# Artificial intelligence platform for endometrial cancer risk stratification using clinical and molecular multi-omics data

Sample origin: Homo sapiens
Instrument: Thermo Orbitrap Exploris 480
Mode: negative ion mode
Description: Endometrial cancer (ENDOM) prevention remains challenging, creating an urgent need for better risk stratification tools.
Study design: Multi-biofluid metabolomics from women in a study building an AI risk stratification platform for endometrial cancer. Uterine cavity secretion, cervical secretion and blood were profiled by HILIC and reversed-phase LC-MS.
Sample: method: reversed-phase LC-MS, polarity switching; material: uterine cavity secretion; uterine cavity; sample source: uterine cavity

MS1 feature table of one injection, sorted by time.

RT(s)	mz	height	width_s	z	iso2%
408	246.905	3.8e5	5	-	-
409	427.216	1.7e6	5	1	-
409	497.275	1.3e6	4	1	-
409	499.291	8.2e5	4	-	-
409	311.666	7.6e5	9	-	-
409	226.181	5.4e5	5	-	-
409	287.186	5.2e5	4	-	-
409	177.092	4.3e5	3	-	-
409	346.260	3.7e5	4	-	-
409	244.138	1.2e6	9	-	-
409	220.941	5.0e5	5	-	-
409	329.115	3.9e5	9	-	-
410	326.141	8.4e5	9	1	-
410	371.190	7.2e5	4	1	-
410	224.563	6.9e5	6	-	-
410	567.317	5.5e5	8	1	-
410	349.123	4.4e5	4	-	-
410	169.066	3.7e5	4	-	-
411	337.142	6.7e5	4	-	-
411	323.223	4.0e5	3	-	-
411	274.976	3.9e5	4	-	-
412	280.061	8.9e5	4	-	-
412	597.235	7.9e5	4	1	-
412	213.150	5.7e5	5	-	-
412	325.202	5.4e5	5	-	-
412	291.160	3.7e5	3	-	-
413	269.137	7.6e5	4	-	-
413	265.144	6.7e5	3	1	-
413	272.111	4.4e5	3	-	-
413	570.341	3.7e6	6	1	7
413	496.304	2.6e6	6	1	5
414	247.095	8.7e5	5	-	-
414	183.139	8.5e5	3	-	-
414	121.102	5.3e5	5	-	-
415	141.092	7.5e5	3	-	-
415	319.111	5.7e5	7	1	-
415	155.027	2.3e6	3	1	35
415	223.170	1.2e6	4	1	-
415	193.123	5.6e5	3	-	-
416	163.076	2.7e6	3	1	-
416	514.284	5.6e5	4	1	-
416	251.165	4.1e5	5	-	-
416	245.080	3.9e5	3	-	-
417	277.181	1.3e6	5	1	-
417	473.218	4.3e5	3	-	-
417	225.150	4.3e5	8	-	-
417	243.160	3.1e6	4	1	5
417	294.063	2.5e6	4	1	-
417	309.171	1.8e6	3	1	-
417	291.088	1.2e6	4	-	-
417	627.375	1.2e6	5	1	-
417	545.204	1.0e6	4	1	-
417	225.070	4.2e5	11	-	-
418	96.960	2.0e6	19	-	-
418	101.934	1.2e6	8	-	-
418	223.134	5.0e5	5	-	-
418	373.010	4.8e5	68	-	-
418	293.137	3.9e5	3	-	-
418	333.207	3.9e5	9	-	-
419	154.064	1.6e6	3	-	-
419	139.040	4.4e5	3	-	-
419	292.189	7.6e5	4	-	-
419	495.296	7.5e5	5	-	-
419	253.108	5.0e5	4	-	-
420	225.111	8.0e5	3	-	-
420	473.288	5.9e5	3	-	-
420	213.150	4.8e5	5	-	-
421	255.160	3.4e6	4	1	-
421	199.170	1.7e6	4	1	-
421	213.067	8.0e5	3	-	-
421	277.142	6.1e5	3	-	-
421	397.205	4.1e6	5	1	-
421	427.215	4.9e5	5	1	-
421	239.085	4.2e5	9	-	-
422	267.114	2.9e6	4	1	-
422	528.177	6.3e5	3	1	-
423	149.061	3.1e6	8	1	-
423	466.257	5.4e5	3	-	-
423	357.264	4.3e5	5	-	-
423	255.079	6.5e5	4	-	-
424	619.516	2.9e6	3	1	10
424	195.139	2.8e6	4	1	-
424	655.493	2.7e6	4	1	35
424	239.129	2.4e6	4	1	-
424	200.012	1.3e6	4	-	-
424	309.171	1.1e6	7	1	-
424	143.991	7.3e5	95	-	-
424	443.155	5.4e5	7	-	-
424	202.009	4.3e5	3	-	-
424	525.249	3.9e5	5	-	-
424	779.499	3.6e6	5	1	21
424	286.145	2.5e6	4	1	-
424	451.177	1.6e6	4	1	20
424	454.152	1.4e6	5	1	-
424	537.250	1.4e6	4	1	-
424	603.222	1.3e6	5	1	-
424	285.161	7.9e5	4	-	-
424	75.835	7.6e5	4	-	-
424	665.522	6.6e5	4	1	-
424	284.177	4.4e5	4	-	-
